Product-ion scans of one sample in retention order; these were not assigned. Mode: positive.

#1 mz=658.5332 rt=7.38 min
261.2232; 3
263.2346; 2
335.2579; 8
337.2737; 46
339.2888; 12
573.4949; 4
599.5023; 100
606.3190; 23
608.3246; 12
617.5141; 38
623.5095; 2
634.5382; 35
641.5114; 4
658.5374; 8

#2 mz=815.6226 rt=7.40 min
184.0732; 18
185.0761; 4
186.0773; 2
794.6035; 3
800.6154; 47
815.6263; 100

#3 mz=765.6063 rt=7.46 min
147.1166; 1
159.0806; 1
184.0728; 16
185.0758; 6
186.0768; 4
215.1417; 1
223.0519; 6
241.0617; 1
243.1736; 1
271.2053; 4
279.1142; 14
287.0237; 1
297.1247; 2
305.0335; 1
335.1764; 3
343.0848; 2
361.0955; 1
417.1583; 1
437.1261; 1
493.1892; 2
549.2506; 1
580.5325; 1
605.3133; 29
765.6082; 100

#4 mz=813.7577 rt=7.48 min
184.0728; 100
185.0757; 26
186.0770; 5
773.6229; 11
795.6600; 3
811.0335; 7

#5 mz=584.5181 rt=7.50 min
121.0967; 2
135.1164; 3
149.1359; 4
285.2412; 33
311.2587; 20
313.2724; 23
313.2971; 3
339.2874; 31
547.7570; 3
549.4838; 100
567.4973; 2
584.5250; 15

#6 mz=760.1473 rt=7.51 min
184.0731; 100
185.0756; 6
579.5325; 69
720.5533; 33

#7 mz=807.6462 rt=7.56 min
184.0730; 40
624.5657; 15
748.5568; 25
788.6127; 100

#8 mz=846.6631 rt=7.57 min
184.0728; 15
624.5680; 2
748.5580; 4
788.6146; 100
807.6318; 20

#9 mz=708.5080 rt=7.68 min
439.2008; 8
495.2637; 35
551.3262; 37
607.3878; 42
663.4507; 100
680.4766; 6
708.5073; 16

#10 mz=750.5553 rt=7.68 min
88.1125; 4
439.2021; 3
495.2632; 11
551.3273; 15
580.5378; 9
607.3878; 18
663.4504; 44
680.4825; 3
708.5123; 11
721.5034; 100
750.5553; 34

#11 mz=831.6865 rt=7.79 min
184.0733; 32
185.0766; 3
773.6447; 4
782.6556; 2
800.6701; 100
831.6918; 30

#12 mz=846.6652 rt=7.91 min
184.0729; 30
185.0753; 2
638.5827; 9
762.5756; 18
763.6011; 8
787.5552; 3
787.6647; 3
788.6213; 44
788.6658; 37
795.6701; 4
813.6825; 76
821.6470; 100

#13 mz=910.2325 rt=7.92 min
184.0729; 30
185.0756; 3
355.0640; 3
371.0988; 5
373.0988; 2
429.0816; 2
447.1233; 2
638.5791; 8
762.5703; 15
763.6044; 9
787.5565; 6
787.6663; 6
788.6171; 100
788.6683; 80
795.6737; 4
813.6837; 69
821.6484; 92
846.6402; 85
910.2394; 21

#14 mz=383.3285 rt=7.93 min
81.0688; 3
121.0311; 8
149.0245; 100
177.0050; 39
177.0424; 63
195.0165; 71
195.0554; 59
219.0575; 68
219.0854; 24
237.0635; 11
237.0990; 45
279.1012; 24
383.3245; 7

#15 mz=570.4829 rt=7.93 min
131.0867; 5
135.1176; 17
137.1279; 3
145.1051; 2
149.0210; 13
149.0357; 4
149.1348; 5
161.1336; 3
161.1442; 4
177.0050; 4
177.0427; 6
177.0583; 5
195.0155; 13
195.0241; 3
195.0533; 6
209.0794; 10
216.9740; 4
219.0567; 25
219.0903; 11
219.2240; 3
237.1007; 12
243.2124; 5
264.2768; 12
279.0976; 34
369.3528; 100
383.3310; 47
570.4810; 43

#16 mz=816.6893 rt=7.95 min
184.0734; 17
185.0763; 5
186.0777; 3
626.5829; 15
750.5773; 27
758.5662; 3
787.6680; 23
802.6357; 9
809.6501; 100
816.6921; 76

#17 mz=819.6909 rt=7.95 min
184.0734; 30
185.0764; 8
186.0778; 6
626.5841; 10
636.6243; 2
654.6367; 3
750.5742; 21
758.5681; 5
761.5878; 2
787.6684; 17
802.6300; 5
809.6490; 85
816.6289; 10
816.6912; 100
819.6937; 18

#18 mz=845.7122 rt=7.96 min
184.0737; 5
652.5984; 19
776.5908; 30
787.6685; 20
809.6512; 6
816.6885; 9
835.6656; 100
845.7167; 4

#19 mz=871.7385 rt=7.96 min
184.0729; 22
652.5988; 15
776.5901; 29
787.5974; 2
787.6681; 46
809.6509; 6
813.6091; 2
813.6818; 53
816.6897; 6
835.6658; 100
845.6268; 3
845.7169; 7
871.7372; 10

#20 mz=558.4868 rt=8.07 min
135.1175; 6
147.1153; 10
149.0225; 76
161.1310; 5
163.1481; 4
167.0338; 21
191.0700; 10
192.0694; 4
209.0816; 13
215.1824; 2
219.2061; 3
229.1949; 3
243.2045; 2
259.2412; 3
279.1597; 11
369.3511; 100
391.2841; 33
436.3280; 4
436.3474; 2
449.3435; 6
558.4901; 12

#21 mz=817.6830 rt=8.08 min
124.9998; 2
184.0732; 94
185.0762; 3
759.5734; 3
795.6693; 5
813.6807; 100
817.6923; 53

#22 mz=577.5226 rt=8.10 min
133.0987; 3
151.1476; 4
577.5160; 100

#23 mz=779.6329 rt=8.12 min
339.2884; 39
341.3048; 2
603.5336; 100
621.5452; 4
638.5712; 21
779.6276; 13

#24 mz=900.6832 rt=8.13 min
184.0728; 17
339.2885; 6
589.4797; 1
603.5326; 27
621.5447; 1
627.4614; 1
638.5714; 7
744.6249; 1
779.6304; 15
813.6824; 11
842.6662; 1
847.6761; 1
865.6843; 2
883.7010; 4
900.6819; 100

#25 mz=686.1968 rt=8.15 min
167.0565; 3
225.0426; 5
236.2403; 2
239.0949; 10
262.2526; 18
280.2667; 3
285.0072; 3
295.0992; 2
299.0604; 5
355.0700; 12
359.0287; 25
361.0230; 2
418.9935; 3
429.0880; 28
431.0869; 6
584.5701; 6
602.5851; 42
603.5299; 32
603.5900; 3
620.5969; 10
643.5266; 100
684.2008; 85
686.2024; 35

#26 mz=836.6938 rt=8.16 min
184.0730; 18
652.5973; 4
653.6013; 27
776.5930; 5
777.5939; 53
801.6829; 14
824.6522; 41
827.6963; 100
833.9870; 2

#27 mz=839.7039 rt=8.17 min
184.0727; 11
653.6019; 13
777.5914; 23
824.6475; 2
827.6957; 7
835.6638; 2
836.5962; 2
836.6666; 100
839.6936; 36

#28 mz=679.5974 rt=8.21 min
59.0624; 6
262.2526; 25
264.2682; 20
280.2622; 4
282.2791; 3
369.3503; 7
419.3503; 24
475.4135; 28
531.4750; 3
548.5026; 19
598.5875; 3
610.5894; 10
628.6011; 100
646.5455; 7
646.6090; 27

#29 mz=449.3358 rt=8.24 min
59.0617; 100
149.0226; 30
167.0348; 5
191.0705; 4
279.1599; 6
391.2857; 20
436.3424; 20
449.3425; 14

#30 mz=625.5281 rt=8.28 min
59.0624; 11
59.0748; 2
135.1158; 2
147.1160; 6
161.1311; 4
175.1481; 3
189.1656; 3
203.1788; 2
235.2502; 2
259.2426; 3
369.3522; 100
419.3489; 5
531.4625; 7
584.3835; 2
584.4943; 19
607.3635; 3
625.5236; 6

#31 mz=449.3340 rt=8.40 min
59.0620; 100
59.0843; 3
149.0226; 57
167.0356; 7
173.0527; 3
177.0086; 3
177.0430; 6
195.0188; 11
195.0533; 7
219.0535; 4
219.0607; 10
219.1003; 4
237.0631; 6
237.0993; 6
261.1501; 3
279.0923; 24
279.1642; 6
391.2832; 18
436.3392; 19
449.3311; 11

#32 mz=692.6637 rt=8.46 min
313.2720; 12
327.2891; 4
341.3059; 12
369.3515; 7
413.2646; 8
529.4573; 7
579.5338; 100
614.5638; 9
619.5259; 85
692.6578; 3

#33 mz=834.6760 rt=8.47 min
184.0726; 4
264.2688; 1
309.2050; 1
369.3506; 10
529.4607; 1
579.5330; 50
614.5745; 2
619.5231; 19
631.6215; 7
649.6226; 2
677.5496; 1
692.6648; 2
694.5589; 9
694.6836; 1
775.5221; 1
799.6754; 2
834.6767; 100

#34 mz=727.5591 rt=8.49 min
243.2094; 3
277.2147; 3
295.2250; 4
359.2186; 2
369.3507; 100
370.3533; 5
580.5142; 2
604.5932; 2
630.6132; 7
663.5677; 12
680.5963; 2
698.6044; 52
727.5585; 31

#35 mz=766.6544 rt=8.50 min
243.2112; 2
359.2166; 5
369.3517; 63
370.3553; 9
467.3754; 7
493.3840; 13
577.5134; 7
630.6184; 3
663.5659; 11
680.6596; 3
698.6060; 44
708.6340; 2
726.5623; 6
726.6366; 100
727.5620; 46
727.6404; 82
766.6516; 29

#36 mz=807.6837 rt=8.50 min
59.0631; 2
184.0731; 6
295.2288; 3
359.2206; 3
369.3511; 52
370.3539; 10
467.3707; 14
493.3884; 24
577.5172; 15
630.6195; 6
663.5711; 11
680.5942; 4
698.6046; 36
726.5488; 8
726.6335; 100
727.5612; 53
727.6420; 75
748.6155; 3
766.5524; 5
766.5854; 9
766.6541; 47
807.6774; 24

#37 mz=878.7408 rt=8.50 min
184.0730; 72
185.0754; 6
277.2146; 6
369.3513; 39
370.3546; 5
439.3396; 3
467.3734; 12
491.3678; 4
493.3883; 22
507.4012; 3
549.4850; 27
561.4509; 13
577.5165; 11
587.4662; 12
589.4791; 9
615.4962; 20
624.5740; 4
630.6142; 4
663.5688; 8
698.6043; 39
719.5795; 14
726.5472; 6
726.6363; 100
727.5588; 43
727.6407; 80
766.5735; 10
766.6533; 46
807.5804; 34
807.6328; 9
807.6838; 31
825.6867; 3
837.6723; 3
843.7044; 26

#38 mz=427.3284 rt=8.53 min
149.0232; 100
167.0338; 12
191.0693; 5
209.0791; 3
279.1584; 6
391.2825; 10

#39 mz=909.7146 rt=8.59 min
184.0734; 62
797.6827; 4
815.6983; 100
909.7137; 64

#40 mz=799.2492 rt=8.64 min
59.0625; 3
149.0226; 2
184.0726; 39
299.0617; 9
355.0685; 3
359.0266; 5
391.2821; 6
392.2863; 5
415.0362; 3
429.0862; 5
503.1069; 9
758.2186; 85
758.5668; 100
760.5804; 3
782.5676; 3
799.2465; 26

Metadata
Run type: pooled QC
Title: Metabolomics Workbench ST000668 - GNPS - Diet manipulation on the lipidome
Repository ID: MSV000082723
